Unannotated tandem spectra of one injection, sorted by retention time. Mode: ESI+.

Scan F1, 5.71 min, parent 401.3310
#	Mass	Int.
1	399.3060	1838
2	399.2304	1512
3	390.1782	1185
4	382.2035	1151
5	378.1715	1014
6	373.1659	1031
7	355.1411	1185
8	343.1593	962
9	337.1272	1993
10	324.1516	1083
11	301.2236	962
12	287.1606	1666
13	285.1302	1014
14	284.2806	1117
15	283.2854	1924
16	282.2788	10000
17	281.2485	1203
18	273.0484	980
19	251.1336	1014
20	206.1579	1083
21	181.0003	1100
22	91.0325	1065

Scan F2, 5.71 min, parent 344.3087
#	Mass	Int.
1	328.2603	2325
2	326.3339	1893
3	325.1867	1927
4	316.1147	2524
5	313.6778	1927
6	288.1359	2225
7	280.1915	1827
8	279.2015	2260
9	279.1364	2559
10	275.1440	1993
11	271.2262	2026
12	256.2327	3589
13	255.2326	10000
14	231.1057	1993
15	217.1423	1927
16	199.0729	1827
17	194.2002	2026
18	153.0944	2491
19	120.9509	1860
20	109.1021	2026
21	99.0777	1927
22	97.1163	2026

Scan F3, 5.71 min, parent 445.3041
#	Mass	Int.
1	441.0755	9735
2	426.3504	9469
3	400.1638	7736
4	371.3674	8001
5	364.1540	8134
6	361.1144	8532
7	352.1580	8400
8	337.1361	8267
9	334.1751	8532
10	326.2980	9071
11	320.1544	7736
12	303.1888	8938
13	300.1434	10000
14	232.1325	9867
15	189.0483	8938
16	179.1015	8134
17	154.9330	9735
18	153.1264	8532
19	139.1611	8400
20	133.1007	8532
21	111.0834	8134
22	85.0609	7603

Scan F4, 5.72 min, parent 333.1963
#	Mass	Int.
1	331.2162	2338
2	331.1879	1935
3	315.2375	2217
4	313.2758	2418
5	312.1110	2338
6	305.2575	2297
7	299.2198	1976
8	271.2030	4877
9	265.1281	1976
10	258.2736	2942
11	255.2318	2539
12	253.2104	10000
13	240.2560	2418
14	211.1369	2056
15	204.1822	1895
16	204.1082	1895
17	197.1203	2580
18	193.7925	2377
19	166.1186	2862
20	161.1339	1854
21	153.1214	2418
22	136.0814	2097

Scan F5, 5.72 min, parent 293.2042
#	Mass	Int.
1	291.2521	8053
2	291.1960	7083
3	284.1664	7220
4	275.1891	9587
5	275.1620	7500
6	271.1375	9167
7	269.1747	6667
8	258.0370	8754
9	253.2257	7083
10	249.2258	6530
11	235.1684	7360
12	194.1168	8333
13	191.0951	10000
14	184.1033	8754
15	175.1047	6947
16	165.1248	8473
17	139.1093	8193
18	125.1142	6667
19	121.1041	8053
20	111.0806	8887
21	107.0449	7640
22	98.0935	7640

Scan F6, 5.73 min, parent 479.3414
#	Mass	Int.
1	477.3546	2126
2	477.2838	5250
3	476.7989	3188
4	476.3010	2890
5	460.2910	2325
6	455.2440	2525
7	450.7624	2392
8	445.0634	2060
9	428.1779	2790
10	404.2108	1994
11	385.2111	2426
12	309.2988	2890
13	308.2928	7078
14	297.2943	2923
15	296.2955	10000
16	273.1008	2225
17	267.1671	2293
18	261.1474	2060
19	261.1120	2193
20	203.1483	2026
21	109.0620	2126
22	94.0748	2159

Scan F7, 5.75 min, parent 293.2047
#	Mass	Int.
1	282.1532	8568
2	277.2185	10000
3	277.1808	6623
4	253.1684	8957
5	241.1851	8568
6	232.1442	6750
7	217.1594	6881
8	203.1707	8568
9	177.1250	6233
10	171.1034	7403
11	169.1228	5975
12	165.0901	6491
13	149.1259	5843
14	149.0918	5975
15	144.1086	5843
16	139.1091	5322
17	125.0984	5843
18	123.1163	5453
19	109.0972	8568
20	99.0834	6623
21	95.0831	8182
22	91.0532	6491

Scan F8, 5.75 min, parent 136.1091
#	Mass	Int.
1	136.1114	10000
2	133.9836	828
3	121.0842	1320
4	106.0607	1186

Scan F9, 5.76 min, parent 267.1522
#	Mass	Int.
1	267.1534	10000
2	265.1472	1394
3	251.2001	2430
4	245.1203	2072
5	245.0984	1593
6	241.0831	1952
7	240.0829	438
8	227.1857	2311
9	227.0927	2430
10	224.1243	3267
11	211.1221	2629
12	207.0157	1554
13	195.0661	1713
14	185.8897	1475
15	161.0554	1434
16	153.0916	1753
17	153.0030	1434
18	139.1115	2351
19	121.0251	1036
20	107.0860	1952
21	97.0632	2668
22	95.0862	2271

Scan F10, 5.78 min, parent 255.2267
#	Mass	Int.
1	255.2244	5850
2	239.2035	6704
3	238.2102	6807
4	237.2191	10000
5	236.2007	5532
6	218.1988	6172
7	214.2538	6597
8	214.0907	6704
9	203.1167	5425
10	191.1773	5640
11	184.0624	5640
12	183.9113	5425
13	171.1710	7979
14	139.1124	6597
15	125.0983	5532
16	124.0853	5317
17	123.1184	5215
18	117.0923	6274
19	113.0954	5425
20	111.1209	6274
21	95.0831	7129
22	85.0956	5425

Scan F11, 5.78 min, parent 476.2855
#	Mass	Int.
1	476.2916	10000
2	474.7434	739
3	474.2737	942
4	456.2476	822
5	428.1765	1526
6	423.1784	715
7	405.1542	2205
8	391.2157	811
9	387.1559	1514
10	386.1580	751
11	379.2440	1454
12	351.1323	2229
13	348.1907	715
14	303.1117	751
15	233.1579	822
16	227.1286	763
17	215.1929	751
18	207.1387	715
19	201.1614	739
20	184.1057	846
21	160.1171	751
22	107.0797	751

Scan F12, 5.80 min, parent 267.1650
#	Mass	Int.
1	267.1616	400
2	212.1099	1049
3	211.1070	3032
4	156.0456	1501
5	155.1103	423
6	155.0451	2771
7	99.0076	574
8	98.9833	10000

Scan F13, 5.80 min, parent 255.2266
#	Mass	Int.
1	252.1649	3684
2	237.2199	6909
3	237.1863	3354
4	219.2071	10000
5	214.1311	5063
6	213.1885	3684
7	181.1575	4014
8	179.1727	3684
9	157.1190	4604
10	149.1377	4014
11	139.1511	3882
12	137.1324	3486
13	135.1122	3684
14	129.0851	3816
15	125.0954	5000
16	115.0743	6973
17	111.1144	6445
18	111.0829	8159
19	109.0991	3420
20	98.1030	3816
21	97.0971	3486
22	97.0656	7104

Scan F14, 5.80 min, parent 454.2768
#	Mass	Int.
1	454.2814	10000
2	451.7839	743
3	443.2247	743
4	405.7513	754
5	369.1446	787
6	367.2103	676
7	354.2174	698
8	352.3187	1064
9	352.1813	698
10	347.2104	721
11	326.1564	665
12	287.0321	1020
13	281.1672	754
14	240.1009	710
15	181.1548	1287
16	180.9834	721
17	177.1108	654
18	155.0949	1420
19	136.9188	1175
20	124.0807	820
21	97.1041	665
22	89.0810	842

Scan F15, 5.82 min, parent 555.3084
#	Mass	Int.
1	555.3109	814
2	307.1660	1271
3	291.1917	634
4	290.1589	1396
5	289.1541	10000
6	233.0923	1161

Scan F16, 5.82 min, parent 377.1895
#	Mass	Int.
1	298.2418	1879
2	297.2390	10000
3	210.1210	481
4	173.1188	425

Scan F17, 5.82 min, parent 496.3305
#	Mass	Int.
1	494.3311	530
2	494.3006	446
3	479.3327	575
4	478.3248	456
5	415.3002	421
6	314.2796	436
7	313.2704	619
8	185.0782	931
9	184.0723	10000
10	104.1067	2783

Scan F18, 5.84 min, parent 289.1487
#	Mass	Int.
1	287.1869	2111
2	269.0603	1999
3	255.2343	2518
4	251.1207	2037
5	251.0986	3259
6	245.1467	2333
7	235.1347	2741
8	233.0897	10000
9	217.0686	2075
10	207.0616	2297
11	203.0914	2259
12	195.0431	1890
13	180.9518	2037
14	178.0348	1890
15	177.0285	2148
16	164.9610	1890
17	164.1441	2037
18	163.0215	2259
19	147.1131	1852
20	120.9666	5036
21	102.9924	1890
22	86.0937	2186

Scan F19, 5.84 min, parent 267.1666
#	Mass	Int.
1	211.1076	1398
2	184.0843	492
3	156.0759	414
4	155.0780	442
5	155.0480	3032
6	145.0516	464
7	141.0928	478
8	137.0908	421
9	131.0056	435
10	98.9834	10000

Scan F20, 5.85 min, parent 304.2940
#	Mass	Int.
1	302.2119	2024
2	302.0666	2586
3	289.1837	2136
4	289.1532	2360
5	285.1668	2754
6	283.1572	2866
7	281.1747	2866
8	263.2064	2978
9	245.1329	2248
10	228.9772	2248
11	212.2365	8428
12	181.0134	1518
13	167.0432	1799
14	159.1165	2136
15	157.9963	4328
16	150.0168	3540
17	149.0967	2360
18	147.1131	4047
19	147.0455	2754
20	132.0990	3147
21	111.1168	2586
22	91.0522	10000

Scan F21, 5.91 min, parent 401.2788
#	Mass	Int.
1	399.3625	1785
2	399.1792	1158
3	382.3934	425
4	355.1440	662
5	351.1422	432
6	320.2856	2202
7	319.2842	6751
8	305.1528	446
9	298.3059	741
10	297.2974	3332
11	296.2933	10000
12	285.2204	719
13	280.9944	496
14	232.2655	439
15	187.1100	432
16	173.1322	496
17	151.0968	6913
18	134.0873	626
19	133.0834	993
20	127.0375	461
21	107.0695	439
22	89.0577	1914

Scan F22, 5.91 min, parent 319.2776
#	Mass	Int.
1	307.1586	2413
2	303.1674	1724
3	301.6895	1517
4	301.2575	1862
5	289.2512	1724
6	279.1990	2000
7	279.1325	1689
8	278.2188	1862
9	277.1576	1517
10	274.1967	2517
11	270.1516	2173
12	267.2546	2207
13	209.0020	1793
14	193.1196	1517
15	153.1310	1621
16	151.0971	10000
17	149.0578	1724
18	140.0026	1517
19	136.1161	2000
20	134.0896	2241
21	133.0863	1724
22	89.0585	4932

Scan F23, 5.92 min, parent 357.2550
#	Mass	Int.
1	357.2601	10000
2	355.3616	551
3	347.6564	560
4	346.2106	579
5	319.1716	541
6	296.2921	912
7	270.2563	522
8	269.2446	769
9	263.2335	560
10	263.0771	741
11	257.1167	551
12	245.2262	532
13	238.0857	570
14	199.1512	541
15	193.0726	589
16	187.0257	646
17	173.1060	570
18	127.9460	693
19	123.1162	560
20	115.1108	579
21	108.0748	551
22	107.0695	656

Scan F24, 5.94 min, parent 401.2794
#	Mass	Int.
1	399.3600	1772
2	394.7476	578
3	381.1689	597
4	358.2153	636
5	351.1911	627
6	328.1771	636
7	320.2847	558
8	320.1684	725
9	319.2825	4525
10	297.2968	3544
11	296.2950	10000
12	285.2208	744
13	258.2576	568
14	242.1693	617
15	227.0600	568
16	213.1109	636
17	151.0995	2164
18	140.0781	676
19	133.0870	1018
20	132.0968	656
21	91.0536	676
22	89.0575	1635

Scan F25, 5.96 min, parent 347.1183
#	Mass	Int.
1	345.2128	5657
2	341.2079	5253
3	337.1942	6669
4	331.2256	4949
5	329.2887	4649
6	328.2133	4851
7	327.2045	4346
8	326.1469	5354
9	317.0495	4245
10	310.2784	4143
11	309.1926	5961
12	293.2085	4851
13	267.2243	10000
14	256.2180	4245
15	240.2592	6466
16	211.0560	6669
17	182.1159	4649
18	179.0376	7781
19	177.0294	4949
20	123.1165	5961
21	121.0981	6264
22	99.1153	4042

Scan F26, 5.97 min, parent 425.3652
#	Mass	Int.
1	323.3130	2267
2	322.3097	10000

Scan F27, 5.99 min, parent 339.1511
#	Mass	Int.
1	337.2198	3791
2	337.1970	2353
3	337.1031	2681
4	319.1613	3268
5	303.2197	2942
6	299.1441	4381
7	296.2916	10000
8	295.1985	2420
9	295.0857	2942
10	292.1903	2812
11	290.1730	3660
12	289.7392	2942
13	289.0045	2289
14	275.1957	4119
15	267.1411	3007
16	245.0750	3922
17	197.1077	3727
18	167.1012	2681
19	152.9613	2812
20	144.9342	3922
21	142.9374	7582
22	109.1015	3791

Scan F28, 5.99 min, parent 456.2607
#	Mass	Int.
1	454.2695	3133
2	453.9031	2067
3	392.1797	5100
4	389.7220	2000
5	389.2153	2167
6	387.7298	2200
7	387.1829	5335
8	370.1658	2833
9	369.1607	10000
10	363.1783	2000
11	351.1518	5300
12	333.1399	3799
13	314.1289	2232
14	303.1449	2467
15	271.1604	2232
16	183.1216	2167
17	165.0941	2167
18	154.9331	3566
19	136.9281	5135
20	136.1278	2433
21	90.9735	2000
22	89.0588	3533

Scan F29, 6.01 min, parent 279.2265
#	Mass	Int.
1	262.2131	2692
2	243.2080	4300
3	224.1723	2571
4	213.1341	2571
5	209.1526	3856
6	195.1370	3576
7	192.1365	2571
8	191.1434	3373
9	181.1314	2652
10	179.1440	3013
11	177.1275	2812
12	173.0618	2812
13	167.1059	3656
14	149.0980	3133
15	123.1117	3696
16	122.1247	2892
17	109.0993	6987
18	107.0850	4620
19	96.0890	2852
20	95.0848	10000
21	93.0718	2652
22	81.0702	5986

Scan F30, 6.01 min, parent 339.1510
#	Mass	Int.
1	337.2043	3249
2	337.1069	3374
3	321.2127	2250
4	321.1770	2937
5	298.1536	2561
6	296.3080	2750
7	287.1399	3249
8	283.1273	2312
9	276.1384	3937
10	271.1211	3124
11	249.1441	3188
12	247.1266	3374
13	246.1874	3124
14	234.0832	3561
15	190.0566	4374
16	187.0314	2625
17	183.1405	3625
18	167.1025	3875
19	162.0904	2187
20	142.9402	10000
21	136.0513	3188
22	97.0633	3561

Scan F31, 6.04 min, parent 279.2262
#	Mass	Int.
1	262.2291	4035
2	261.2253	4516
3	261.2191	5180
4	224.1692	3555
5	223.0777	6806
6	209.1563	3855
7	205.1550	3615
8	195.1385	3555
9	173.1280	4636
10	163.1156	4095
11	159.1166	3975
12	149.1001	4276
13	140.0592	3615
14	138.1401	3735
15	137.1491	4456
16	127.0808	3615
17	123.1168	6505
18	121.0980	7350
19	111.0833	4095
20	109.1002	5180
21	95.0823	10000
22	79.0546	3735

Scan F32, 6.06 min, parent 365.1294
#	Mass	Int.
1	365.1343	10000
2	363.2494	834
3	347.2929	770
4	346.1848	757
5	345.2153	860
6	343.1845	732
7	331.2413	668
8	325.2126	796
9	323.2036	681
10	322.3123	2388
11	307.1587	796
12	291.1771	834
13	277.1444	693
14	269.1614	783
15	253.2793	681
16	244.0745	719
17	229.0796	681
18	223.1481	796
19	221.1162	886
20	214.1171	732
21	163.1104	809
22	159.1165	822

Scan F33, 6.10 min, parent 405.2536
#	Mass	Int.
1	403.3649	3402
2	403.2657	575
3	403.1628	585
4	399.1646	893
5	385.2555	595
6	359.3988	625
7	339.1582	754
8	333.1683	566
9	285.2695	1439
10	284.2676	3463
11	283.2634	10000
12	283.1772	635
13	237.1409	833
14	230.1019	674
15	215.8096	645
16	199.0979	724
17	155.0259	655
18	142.9380	823
19	125.0963	585
20	118.0895	566
21	110.0327	566
22	95.0862	1111

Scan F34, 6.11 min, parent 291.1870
#	Mass	Int.
1	289.2479	5068
2	289.1639	9331
3	282.1534	5868
4	279.1592	7866
5	275.2013	7197
6	270.1354	7333
7	269.1223	6532
8	263.1580	10000
9	258.1359	6799
10	238.9926	6266
11	238.8819	5868
12	238.1380	5999
13	234.0921	5068
14	229.0887	7464
15	211.0846	6799
16	189.1630	8666
17	179.1785	5335
18	177.1138	7997
19	171.1139	5466
20	149.0263	5601
21	145.9663	5601
22	109.1037	7866

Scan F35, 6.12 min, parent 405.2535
#	Mass	Int.
1	403.3617	3910
2	403.2655	1082
3	387.1486	911
4	382.6972	1020
5	358.2227	943
6	304.2601	911
7	293.1358	2040
8	286.2722	958
9	284.2658	3553
10	283.2628	10000
11	275.1931	927
12	269.2627	911
13	254.1353	1097
14	231.1719	881
15	229.0736	896
16	209.0999	1005
17	204.1195	1005
18	200.1017	1005
19	189.0371	896
20	187.0720	896
21	105.0731	1020
22	83.0827	973

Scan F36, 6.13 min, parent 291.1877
#	Mass	Int.
1	291.1918	10000
2	286.1086	1423
3	285.1332	1748
4	282.1634	1650
5	281.0546	2201
6	273.1367	2103
7	271.1340	1423
8	235.0919	1909
9	233.0853	1650
10	230.2016	1456
11	203.0999	1586
12	201.0601	1844
13	195.0273	1586
14	194.1805	1456
15	192.8847	1489
16	191.1362	2007
17	177.1330	1650
18	175.1441	1780
19	165.0914	1521
20	156.8850	1619
21	149.0265	3140
22	127.1481	1392

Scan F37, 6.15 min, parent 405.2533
#	Mass	Int.
1	403.2808	5024
2	403.1983	2736
3	389.3089	2837
4	386.6940	2985
5	371.2169	3684
6	365.1425	2638
7	364.2214	2786
8	364.1075	2587
9	358.2382	2638
10	339.1509	6367
11	296.2316	2638
12	285.2621	4180
13	284.2645	8959
14	283.2634	10000
15	266.1376	2985
16	233.0820	3235
17	231.1232	2837
18	169.1900	2985
19	166.1157	3383
20	115.0510	2638
21	107.0818	4976
22	99.0790	2736

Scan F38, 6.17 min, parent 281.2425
#	Mass	Int.
1	281.2435	8296
2	264.2475	4609
3	263.2390	10000
4	245.2276	6240
5	199.1633	4609
6	189.1660	4539
7	179.1486	8652
8	169.1230	6240
9	167.1900	4822
10	165.1266	7520
11	157.1191	4609
12	149.1304	5034
13	147.1141	5176
14	145.9785	5391
15	143.1071	7520
16	139.1438	6807
17	138.1065	4397
18	137.1335	6382
19	123.1148	8867
20	113.1358	5034
21	111.1161	6172
22	97.1010	8867

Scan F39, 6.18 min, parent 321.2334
#	Mass	Int.
1	319.2265	3371
2	313.1562	6393
3	308.1191	7092
4	303.2337	4301
5	303.1575	4187
6	299.1580	5117
7	281.2336	6276
8	278.1496	2325
9	273.3081	5233
10	263.2325	5350
11	245.2297	4650
12	235.2021	5932
13	208.0999	1627
14	179.1787	2094
15	165.1744	8951
16	160.9875	1744
17	150.0925	6043
18	148.9244	1860
19	143.1095	7442
20	125.0986	4883
21	123.1187	2325
22	83.0900	10000

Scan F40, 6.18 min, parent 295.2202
#	Mass	Int.
1	293.2028	5000
2	291.1367	4831
3	285.0294	4154
4	278.2160	6441
5	277.2174	7970
6	244.1401	5849
7	242.1199	4662
8	220.0849	4154
9	203.1739	4831
10	190.0182	5085
11	179.1416	8900
12	175.1074	5595
13	166.9997	4915
14	166.1622	4662
15	165.1683	4915
16	161.1346	4577
17	149.0921	5085
18	136.1209	4154
19	122.0675	4408
20	121.0975	9154
21	99.0818	5085
22	93.0718	10000

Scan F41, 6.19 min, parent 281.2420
#	Mass	Int.
1	273.1635	6001
2	263.2361	8335
3	257.0726	5000
4	246.2276	4751
5	237.2241	9082
6	222.0706	4751
7	203.1806	6333
8	197.1485	7915
9	196.1689	6499
10	175.1602	5083
11	161.1308	5166
12	151.1111	8916
13	138.1651	5249
14	138.1323	5835
15	137.1327	9248
16	135.1165	5498
17	122.1028	4834
18	121.1004	5752
19	111.1191	10000
20	97.1013	6919
21	97.0693	6084
22	95.0833	4834

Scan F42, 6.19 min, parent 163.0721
#	Mass	Int.
1	163.0761	10000
2	143.9930	1252
3	139.0414	358
4	135.0550	1454
5	125.9840	1410
6	105.0333	6958

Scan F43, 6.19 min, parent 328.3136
#	Mass	Int.
1	326.0577	3118
2	319.6881	2957
3	312.3209	5323
4	310.3083	5808
5	293.2189	3763
6	289.1531	10000
7	286.2775	4357
8	283.3017	3226
9	279.1165	3226
10	262.9325	3011
11	250.1066	3118
12	235.1778	2850
13	211.2094	2957
14	207.1393	2957
15	199.0084	3602
16	185.0526	2742
17	185.0336	2850
18	133.0984	2904
19	129.0992	2957
20	106.0510	2795
21	102.0515	3763
22	85.0977	2850

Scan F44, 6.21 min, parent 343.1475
#	Mass	Int.
1	164.0787	1362
2	163.0746	10000
3	106.0349	698
4	105.0328	2705

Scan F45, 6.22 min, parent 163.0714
#	Mass	Int.
1	145.9472	1396
2	142.0615	1323
3	126.9710	833
4	106.9112	1078
5	106.0388	1323
6	105.0328	10000
7	89.9646	1152

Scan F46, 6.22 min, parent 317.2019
#	Mass	Int.
1	315.2672	9267
2	313.9597	9556
3	305.1672	10000
4	299.1511	6617
5	298.1399	7061
6	289.1332	8379
7	283.1542	8527
8	274.2203	5441
9	257.2448	7061
10	217.0396	7794
11	215.0679	8971
12	210.0741	5441
13	200.1554	8238
14	180.0883	8823
15	150.0609	7061
16	147.0722	6029
17	143.1143	9119
18	133.1052	7203
19	121.1041	8379
20	107.0865	9119
21	106.0896	8090
22	79.0511	8971

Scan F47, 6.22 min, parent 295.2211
#	Mass	Int.
1	295.2204	2152
2	285.1537	1199
3	278.2216	3579
4	277.2163	10000
5	276.1815	1076
6	274.0852	1164
7	247.1409	1111
8	241.1945	1094
9	231.2126	1534
10	181.1449	1058
11	171.1193	1199
12	161.1390	1058
13	156.8005	1094
14	151.1104	2029
15	147.1123	1041
16	135.1158	1605
17	113.0956	1076
18	107.0809	1023
19	107.0532	1111
20	105.0678	1288
21	99.0774	1058
22	93.0696	1217

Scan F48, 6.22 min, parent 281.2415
#	Mass	Int.
1	263.2347	4733
2	259.1508	4400
3	220.9420	5132
4	204.1908	4400
5	203.1938	4400
6	189.1714	7796
7	181.1571	6731
8	179.1406	6332
9	175.1437	6197
10	153.1335	4533
11	149.1820	4600
12	147.1217	4333
13	139.1141	4400
14	137.1306	8801
15	137.0963	6067
16	133.0999	7531
17	125.1319	4465
18	123.1160	6931
19	119.0839	4533
20	97.0996	10000
21	95.0845	7866
22	83.0849	8865

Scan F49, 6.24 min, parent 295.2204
#	Mass	Int.
1	289.0250	1143
2	278.2145	2849
3	277.2158	10000
4	259.2053	1506
5	251.1714	1324
6	249.2208	1089
7	232.2204	1161
8	209.0685	1089
9	189.1110	1125
10	184.1007	1143
11	177.1174	1180
12	161.1348	1924
13	152.1149	1379
14	151.1104	2505
15	147.1204	1343
16	145.0973	2123
17	135.1220	1324
18	121.1033	1760
19	109.1021	1306
20	107.0470	1107
21	105.0691	1089
22	95.0464	2069

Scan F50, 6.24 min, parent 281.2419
#	Mass	Int.
1	264.2345	4265
2	263.2403	9927
3	246.2250	4338
4	245.2230	6987
5	240.1389	5073
6	237.2199	7280
7	235.1746	5293
8	199.1234	6030
9	183.1352	4780
10	182.1239	4631
11	166.1340	4927
12	154.0883	4780
13	149.1371	6177
14	138.0972	4854
15	137.1058	4558
16	129.0901	5664
17	111.1211	5439
18	110.1101	6104
19	98.1034	4192
20	97.0997	8604
21	95.0848	10000
22	83.0864	4485

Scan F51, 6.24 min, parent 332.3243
#	Mass	Int.
1	332.3281	10000
2	330.3112	930
3	316.2314	981
4	289.1652	947
5	287.1737	1016
6	254.1419	1136
7	247.0845	1290
8	215.1846	1360
9	213.2330	1085
10	212.2383	1772
11	212.2141	1256
12	206.1893	826
13	193.1199	947
14	188.8075	895
15	149.0410	1222
16	120.0887	1222
17	120.0158	861
18	119.0839	7246
19	117.0732	1119
20	112.9920	844
21	106.0568	895
22	102.0614	895

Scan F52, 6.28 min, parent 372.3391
#	Mass	Int.
1	354.7137	771
2	335.2895	1388
3	313.2163	743
4	310.3028	884
5	307.2256	786
6	295.2229	926
7	284.2658	1627
8	283.2623	10000
9	241.2012	757
10	233.2228	715
11	229.1072	912
12	218.1524	715
13	209.2097	729
14	207.1737	743
15	198.2063	1066
16	197.1527	842
17	191.1063	842
18	176.1177	842
19	149.1335	743
20	99.0777	800
21	97.1046	743
22	95.0853	1613

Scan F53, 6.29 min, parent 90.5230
#	Mass	Int.
1	90.5241	5171
2	88.0216	10000
3	81.5192	2620
4	79.0212	4897

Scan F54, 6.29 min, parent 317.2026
#	Mass	Int.
1	315.2379	10000
2	315.1919	6126
3	307.1629	7748
4	305.1292	6374
5	301.2030	8124
6	296.1366	6625
7	225.2137	6625
8	225.1569	8501
9	221.2233	6126
10	210.9694	8375
11	204.9966	6499
12	197.0731	7001
13	190.0925	9128
14	189.0730	7503
15	184.1251	8752
16	155.0708	5750
17	123.1143	7748
18	115.0706	7622
19	109.0954	5750
20	109.0622	7503
21	91.0496	6374
22	87.0420	8250

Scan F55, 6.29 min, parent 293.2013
#	Mass	Int.
1	291.2389	1656
2	291.1861	1974
3	277.2170	10000
4	249.2222	1847
5	241.2012	1783
6	221.1489	1656
7	205.1277	2006
8	187.9199	1783
9	181.1102	1974
10	178.1148	2229
11	165.1272	1656
12	153.1264	1688
13	151.1088	1624
14	149.0242	1719
15	147.1240	2516
16	135.1105	2324
17	129.0676	3088
18	107.1068	1815
19	107.0883	1624
20	107.0368	2706
21	95.0445	1719
22	85.0628	1719

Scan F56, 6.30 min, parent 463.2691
#	Mass	Int.
1	461.3013	10000
2	461.2895	5000
3	460.3356	6292
4	460.2755	8711
5	419.2585	5000
6	385.2884	8467
7	346.1302	5241
8	337.2727	6130
9	315.1038	5644
10	311.0962	5565
11	288.0889	4597
12	287.1453	6292
13	257.0856	5000
14	247.2100	4676
15	233.0676	5079
16	214.1264	4838
17	199.1265	6130
18	137.1424	5000
19	133.0985	5403
20	117.0690	4597
21	95.0931	4838
22	83.0557	5324

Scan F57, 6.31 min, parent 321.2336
#	Mass	Int.
1	319.2437	5843
2	303.2301	10000
3	293.1578	7977
4	290.1294	6739
5	288.1666	4942
6	282.2377	5055
7	281.2492	6064
8	279.1633	7640
9	263.2381	6291
10	262.1362	6965
11	253.1787	6628
12	233.0707	5169
13	225.1391	4381
14	221.0458	5279
15	201.0578	7413
16	169.1285	5169
17	156.1161	6180
18	153.0207	5506
19	150.0976	7076
20	125.1367	5954
21	111.1150	5843
22	97.0987	4044

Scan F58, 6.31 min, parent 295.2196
#	Mass	Int.
1	293.2047	2971
2	278.2562	2260
3	278.2235	2175
4	277.2162	10000
5	249.2168	3306
6	236.1343	2134
7	232.2055	2134
8	227.2014	2551
9	226.9495	2595
10	187.1242	2260
11	167.1440	2468
12	161.1039	3472
13	153.0847	2888
14	152.0522	2343
15	151.1140	4685
16	138.1044	2930
17	135.1152	2301
18	125.0954	2260
19	123.0791	2468
20	109.1000	2678
21	105.0693	2637
22	83.9067	2427

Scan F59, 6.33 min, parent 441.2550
#	Mass	Int.
1	439.2720	8395
2	439.1471	7527
3	437.5096	7901
4	419.7529	8026
5	407.3226	8026
6	370.7008	7158
7	327.1834	6540
8	316.1752	7034
9	315.1604	7408
10	287.1944	7652
11	243.1173	8639
12	232.1237	7652
13	228.1534	6540
14	217.1895	6665
15	199.0906	6790
16	191.1780	10000
17	151.1357	8145
18	145.0999	7652
19	131.0834	7652
20	125.0617	8145
21	119.0846	8519
22	109.0664	7408

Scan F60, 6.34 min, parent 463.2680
#	Mass	Int.
1	461.3228	6342
2	461.2876	6210
3	460.7692	4056
4	445.2784	4056
5	443.2816	4838
6	442.2506	4183
7	436.3073	4641
8	425.2741	4183
9	399.9295	4056
10	389.7189	3990
11	386.2886	4641
12	385.2950	8697
13	351.2552	4379
14	349.2370	4183
15	337.2743	10000
16	337.2386	4576
17	306.6959	4183
18	233.2227	3923
19	201.0663	4056
20	181.0487	4121
21	133.0841	3990
22	95.0854	4056

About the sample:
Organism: Homo sapiens
MS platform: maXis
Study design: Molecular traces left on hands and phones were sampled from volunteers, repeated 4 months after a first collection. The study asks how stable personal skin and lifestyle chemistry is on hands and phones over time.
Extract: ethanol-water (1:1)
Method: maXis Impact, ESI positive
Time: 4 months after first collection (Time2)
Material: hand skin swab
Data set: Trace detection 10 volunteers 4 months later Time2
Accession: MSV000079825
